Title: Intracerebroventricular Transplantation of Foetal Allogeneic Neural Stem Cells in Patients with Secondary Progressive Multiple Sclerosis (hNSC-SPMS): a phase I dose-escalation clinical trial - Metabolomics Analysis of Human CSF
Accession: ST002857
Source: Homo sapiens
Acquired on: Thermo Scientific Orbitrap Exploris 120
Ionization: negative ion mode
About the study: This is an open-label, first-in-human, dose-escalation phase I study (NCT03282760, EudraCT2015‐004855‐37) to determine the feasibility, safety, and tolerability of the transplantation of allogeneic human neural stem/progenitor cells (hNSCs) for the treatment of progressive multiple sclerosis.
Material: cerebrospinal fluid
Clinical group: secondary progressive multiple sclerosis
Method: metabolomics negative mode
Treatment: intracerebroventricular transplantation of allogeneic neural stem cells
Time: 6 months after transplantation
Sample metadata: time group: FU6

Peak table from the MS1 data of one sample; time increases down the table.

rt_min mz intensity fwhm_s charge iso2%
1.77 101.0608 1.1e5 55 - -
1.77 375.1660 7.4e4 1 - -
1.78 221.9580 2.3e5 48 1 -
1.78 85.0295 1.8e5 1 - -
1.78 126.9051 1.7e5 12 - -
1.78 106.0411 9.6e4 5 - -
1.78 109.0408 7.8e4 7 - -
1.78 199.0976 9.6e4 2 - -
1.78 238.0775 9.2e5 1 - -
1.78 224.0618 6.8e5 1 - -
1.78 157.0871 4.6e5 2 1 -
1.78 261.1344 2.5e5 1 - -
1.78 165.8374 1.2e5 1 - -
1.78 238.9688 1.1e5 45 - -
1.78 163.8403 1.0e5 2 - -
1.79 212.0484 1.7e5 1 - -
1.79 227.0409 1.4e5 1 - -
1.79 225.0696 1.3e5 1 - -
1.79 180.0545 1.3e5 1 - -
1.79 261.0606 1.2e5 1 - -
1.79 360.2392 9.9e4 1 - -
1.79 171.0483 9.8e4 2 - -
1.79 151.0402 8.4e4 1 - -
1.79 264.0351 8.0e4 1 - -
1.79 247.0448 7.5e4 1 - -
1.79 178.0669 2.5e5 1 2 -
1.79 207.0121 1.7e5 1 - -
1.79 539.2499 8.4e4 1 - -
1.80 168.9894 9.3e5 1 - -
1.80 183.0048 8.5e5 1 - -
1.80 212.9792 4.0e5 1 - -
1.80 149.0096 2.7e5 1 - -
1.80 168.0197 2.2e5 1 - -
1.80 213.0256 1.8e5 1 - -
1.80 169.0170 1.4e5 1 - -
1.80 169.0870 1.3e5 2 - -
1.80 213.0153 1.2e5 1 - -
1.80 191.0563 8.1e4 2 - -
1.80 183.1027 4.2e5 1 - -
1.80 241.9962 3.5e5 1 - -
1.80 159.1027 3.2e5 1 - -
1.80 185.0747 3.1e5 1 - -
1.80 215.1289 2.6e5 1 - -
1.80 165.0557 1.6e5 1 - -
1.80 263.6281 1.3e5 1 - -
1.80 287.1501 1.1e5 1 - -
1.80 255.1240 8.5e4 2 - -
1.80 213.1133 7.8e4 3 - -
1.81 221.0819 1.2e6 1 - -
1.81 214.1449 6.7e5 1 - -
1.81 192.0826 2.6e5 1 - -
1.81 275.1501 7.3e4 1 - -
1.81 203.1289 6.4e4 2 - -
1.81 255.6307 3.4e5 1 - -
1.81 162.0197 1.2e5 1 - -
1.82 236.0962 6.8e5 1 - -
1.82 301.1657 3.3e5 1 - -
1.82 197.0204 1.6e5 1 - -
1.82 417.2130 1.5e5 1 - -
1.82 239.1288 1.3e5 2 - -
1.82 263.0598 1.2e5 4 - -
1.82 148.0404 1.1e6 1 - -
1.82 241.0726 5.7e5 1 - -
1.82 173.1183 4.4e5 2 - -
1.82 115.0765 4.1e5 2 - -
1.82 245.1394 2.8e5 1 - -
1.82 106.0411 1.9e5 1 - -
1.82 280.9919 1.9e5 1 - -
1.82 269.1396 1.3e5 2 - -
1.82 193.0870 7.1e4 2 - -
1.83 431.2287 6.1e5 1 1 -
1.83 253.1445 5.9e5 1 1 -
1.83 497.1674 5.0e5 1 - -
1.83 229.1445 4.8e5 1 - -
1.83 249.0778 4.7e5 1 - -
1.83 278.9949 3.8e5 1 - -
1.83 149.0608 3.6e5 2 - -
1.83 241.1445 2.6e5 2 - -
1.83 226.0072 2.3e5 1 - -
1.83 359.1711 1.8e5 1 - -
1.83 289.1657 1.2e5 1 - -
1.83 192.0666 7.8e4 1 - -
1.83 301.2021 6.6e4 2 - -
1.83 207.1027 9.7e4 2 - -
1.83 143.0714 9.2e4 25 - -
1.83 235.1008 8.9e4 3 - -
1.83 255.0878 6.1e5 1 2 -
1.83 162.0456 4.0e5 1 - -
1.83 180.0561 3.6e5 1 - -
1.83 101.0244 3.1e5 19 - -
1.83 132.8678 2.7e5 1 - -
1.83 163.0252 2.3e5 1 - -
1.83 215.0331 1.7e5 1 - -
1.83 303.1449 1.4e5 2 - -
1.83 185.0819 1.4e5 3 - -
1.83 207.0513 9.2e4 2 - -
1.83 641.0905 6.9e4 6 - -
1.84 321.0684 1.2e5 6 - -
1.84 157.0691 1.2e5 3 - -
1.84 219.0877 8.7e4 2 - -
